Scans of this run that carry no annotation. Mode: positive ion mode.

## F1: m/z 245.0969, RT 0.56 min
{"peaks": [[144.053,10],[118.064,18],[117.057,16],[114.956,11],[111.896,24],[105.040,11],[72.936,100],[66.961,20],[64.971,8],[60.983,9],[59.928,14],[59.008,11],[55.934,17],[53.941,18]]}

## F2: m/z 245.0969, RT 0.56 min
{"peaks": [[133.071,23],[126.917,12],[121.899,5],[83.973,23],[77.035,25],[72.936,100],[70.956,12],[70.938,28],[70.062,32],[66.017,16],[56.967,19],[56.942,8],[54.985,23]]}

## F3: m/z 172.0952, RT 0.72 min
{"peaks": [[143.068,4],[104.055,11],[72.935,26],[71.925,41],[66.959,13],[63.021,100],[56.965,39],[55.946,6],[55.935,30],[51.023,35]]}

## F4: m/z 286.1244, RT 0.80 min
{"peaks": [[191.857,20],[133.062,30],[128.944,100],[111.891,20],[99.003,20],[98.976,94],[98.016,20],[88.913,33],[84.002,31],[82.956,39],[80.945,44],[78.041,35],[78.031,82],[67.054,24]]}

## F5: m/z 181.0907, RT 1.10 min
{"peaks": [[91.045,15],[79.043,17],[77.029,100],[75.019,17],[70.057,68],[65.029,19],[64.021,19],[63.017,61],[62.009,12],[54.028,26],[52.996,57],[52.025,87],[51.018,66],[50.010,34]]}

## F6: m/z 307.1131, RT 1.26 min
{"peaks": [[263.158,16],[248.074,31],[220.065,22],[165.033,40],[147.073,19],[140.035,15],[130.049,18],[108.999,52],[107.886,28],[90.035,47],[82.040,25],[79.030,24],[55.050,84],[53.033,100]]}

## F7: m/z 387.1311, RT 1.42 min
{"peaks": [[272.060,40],[208.051,52],[208.036,49],[174.090,39],[155.035,37],[131.037,42],[121.045,40],[116.036,100],[106.025,33],[100.920,52],[95.086,34],[91.043,36],[81.058,73],[55.047,59]]}

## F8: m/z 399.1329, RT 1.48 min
{"peaks": [[320.084,52],[150.055,5],[129.048,47],[109.052,11],[91.045,47],[81.947,74],[57.061,39],[57.030,12],[55.977,32],[55.046,38],[54.981,100]]}

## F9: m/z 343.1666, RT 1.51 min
{"peaks": [[277.037,8],[135.023,4],[113.049,4],[100.992,4],[88.010,7],[84.043,5],[83.036,11],[79.042,6],[78.041,5],[67.048,11],[61.003,8],[55.048,100],[55.012,9],[54.034,13]]}

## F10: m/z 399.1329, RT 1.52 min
{"peaks": [[282.980,36],[241.156,33],[212.947,50],[192.059,31],[181.047,71],[180.054,46],[154.059,30],[153.062,23],[120.959,69],[118.047,37],[105.060,44],[93.059,16],[81.949,100],[56.959,32]]}

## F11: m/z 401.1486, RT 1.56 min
{"peaks": [[287.056,62],[276.143,72],[247.085,54],[206.058,49],[202.814,18],[165.071,5],[143.085,68],[139.934,10],[108.044,100],[105.067,47],[79.053,89],[68.011,93],[55.931,87],[54.986,80]]}

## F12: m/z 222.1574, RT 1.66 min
{"peaks": [[166.042,14],[153.043,9],[130.051,58],[128.049,88],[107.040,34],[89.033,8],[77.029,100],[74.009,18],[67.036,10],[65.031,75],[58.055,15],[55.046,44]]}

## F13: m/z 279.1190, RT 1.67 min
{"peaks": [[157.094,25],[156.075,21],[153.065,29],[147.957,39],[122.985,26],[103.057,16],[97.060,18],[95.079,21],[77.037,100],[69.057,45],[66.042,37],[65.041,47],[55.053,39],[51.025,31]]}

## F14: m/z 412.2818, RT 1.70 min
{"peaks": [[156.024,40],[145.037,31],[130.021,31],[119.035,50],[105.026,73],[95.044,43],[93.030,49],[91.015,100],[81.035,86],[79.021,40],[77.005,49],[76.006,38],[67.025,35],[55.031,85]]}

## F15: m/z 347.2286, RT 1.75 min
{"peaks": [[284.131,24],[232.080,26],[231.075,32],[205.091,25],[204.077,53],[197.050,24],[141.069,100],[129.064,50],[105.056,24],[94.064,43],[67.052,5],[65.038,68]]}

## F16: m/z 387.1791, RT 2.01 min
{"peaks": [[106.061,6],[105.058,100],[103.043,22],[93.059,3],[91.043,9],[79.045,47],[78.033,3],[77.030,63],[65.031,5]]}

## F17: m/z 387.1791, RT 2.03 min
{"peaks": [[106.061,13],[105.059,100],[103.042,14],[93.062,4],[91.043,19],[80.048,3],[79.045,39],[77.030,44],[69.026,4],[65.030,6]]}

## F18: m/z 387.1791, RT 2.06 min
{"peaks": [[106.060,6],[105.059,100],[104.046,7],[103.043,20],[91.042,8],[88.012,10],[80.048,7],[79.046,22],[78.033,5],[77.030,41],[66.036,3],[51.017,5]]}

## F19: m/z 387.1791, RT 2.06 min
{"peaks": [[118.051,4],[106.060,11],[105.058,100],[103.042,17],[91.043,14],[88.012,6],[80.048,4],[79.045,57],[77.030,71]]}

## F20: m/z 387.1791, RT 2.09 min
{"peaks": [[106.091,10],[105.088,100],[103.072,21],[91.070,5],[80.070,5],[79.067,41],[78.054,3],[77.052,39],[51.030,4]]}

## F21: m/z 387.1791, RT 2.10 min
{"peaks": [[106.092,5],[105.089,100],[104.073,3],[103.072,19],[91.071,7],[79.068,43],[78.057,6],[77.052,41]]}

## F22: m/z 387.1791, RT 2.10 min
{"peaks": [[106.093,7],[105.088,100],[103.070,22],[91.069,7],[80.070,7],[79.068,44],[77.051,29],[67.065,3],[51.031,5]]}

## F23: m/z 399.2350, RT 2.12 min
{"peaks": [[287.179,40],[269.138,38],[256.124,52],[254.139,81],[211.113,51],[192.098,57],[167.093,80],[166.092,41],[139.067,35],[118.093,62],[107.077,63],[91.074,71],[81.084,59],[55.062,100]]}

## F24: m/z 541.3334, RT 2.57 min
{"peaks": [[514.410,45],[512.384,33],[498.375,22],[371.312,29],[341.250,39],[313.224,22],[198.165,100],[133.099,27],[124.108,26],[119.108,70],[95.101,69],[93.083,30],[81.083,28],[69.084,62]]}

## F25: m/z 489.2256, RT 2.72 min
{"peaks": [[119.047,6],[106.073,7],[105.069,100],[103.054,5],[91.053,6],[79.054,11],[77.038,10]]}

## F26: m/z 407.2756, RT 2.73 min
{"peaks": [[268.092,11],[226.214,48],[182.071,73],[167.068,28],[146.959,25],[140.045,43],[134.082,100],[93.065,11],[88.035,31],[80.046,43],[66.031,5]]}

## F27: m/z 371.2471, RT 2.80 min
{"peaks": [[341.192,5],[340.186,32],[339.184,100],[325.168,7],[198.128,4],[184.110,12],[182.095,6],[158.094,5],[157.087,13]]}

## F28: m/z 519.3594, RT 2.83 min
{"peaks": [[175.128,26],[174.127,100],[159.101,22],[158.095,21],[145.087,29],[144.077,23],[134.093,9],[133.082,12],[132.079,88],[131.072,12],[130.064,9],[119.068,10],[118.064,18],[106.061,9]]}

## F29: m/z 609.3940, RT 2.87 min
{"peaks": [[282.278,22],[228.021,14],[195.108,16],[183.088,25],[174.135,28],[119.047,36],[115.050,13],[109.061,30],[102.087,31],[95.084,27],[86.063,19],[85.025,35],[70.062,18],[57.069,100]]}

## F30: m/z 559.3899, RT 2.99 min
{"peaks": [[528.332,25],[515.320,24],[514.319,50],[372.247,29],[371.243,61],[357.227,27],[356.223,20],[355.213,31],[341.200,27],[315.188,21],[214.155,25],[199.133,35],[198.125,100],[158.096,19]]}

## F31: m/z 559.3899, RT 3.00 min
{"peaks": [[528.336,16],[515.322,21],[514.314,50],[372.247,23],[371.246,67],[357.231,21],[356.221,24],[355.213,27],[341.197,23],[315.181,19],[214.161,28],[199.130,40],[198.126,100],[174.124,18]]}

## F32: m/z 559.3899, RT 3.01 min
{"peaks": [[528.334,14],[515.323,13],[514.319,34],[372.248,20],[371.246,56],[357.225,16],[356.219,14],[355.212,25],[341.199,19],[214.157,15],[199.132,28],[198.125,100],[184.109,16],[158.094,24]]}

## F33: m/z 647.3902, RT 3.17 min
{"peaks": [[620.839,14],[361.147,34],[317.075,17],[285.106,15],[269.105,17],[235.050,66],[197.159,85],[185.079,16],[147.115,100],[142.011,22],[105.073,32],[88.023,32],[83.045,24],[57.069,81]]}

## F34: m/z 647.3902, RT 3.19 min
{"peaks": [[591.228,8],[371.118,15],[253.092,9],[249.089,7],[147.116,7],[106.070,23],[105.068,24],[95.045,19],[93.068,14],[83.046,15],[71.088,11],[61.026,11],[57.069,100],[57.038,17]]}

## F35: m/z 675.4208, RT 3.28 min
{"peaks": [[641.580,29],[620.338,12],[276.260,23],[245.950,13],[210.122,21],[197.099,10],[174.121,11],[122.062,30],[105.067,59],[85.028,100],[77.034,19],[73.026,30],[69.072,10],[55.052,37]]}

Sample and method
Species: Antarctic bacteria
Mass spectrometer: Agilent QTOF
Study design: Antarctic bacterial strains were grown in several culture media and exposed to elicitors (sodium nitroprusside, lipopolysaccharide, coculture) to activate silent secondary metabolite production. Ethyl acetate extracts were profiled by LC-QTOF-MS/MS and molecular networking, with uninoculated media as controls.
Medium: CGA
Study: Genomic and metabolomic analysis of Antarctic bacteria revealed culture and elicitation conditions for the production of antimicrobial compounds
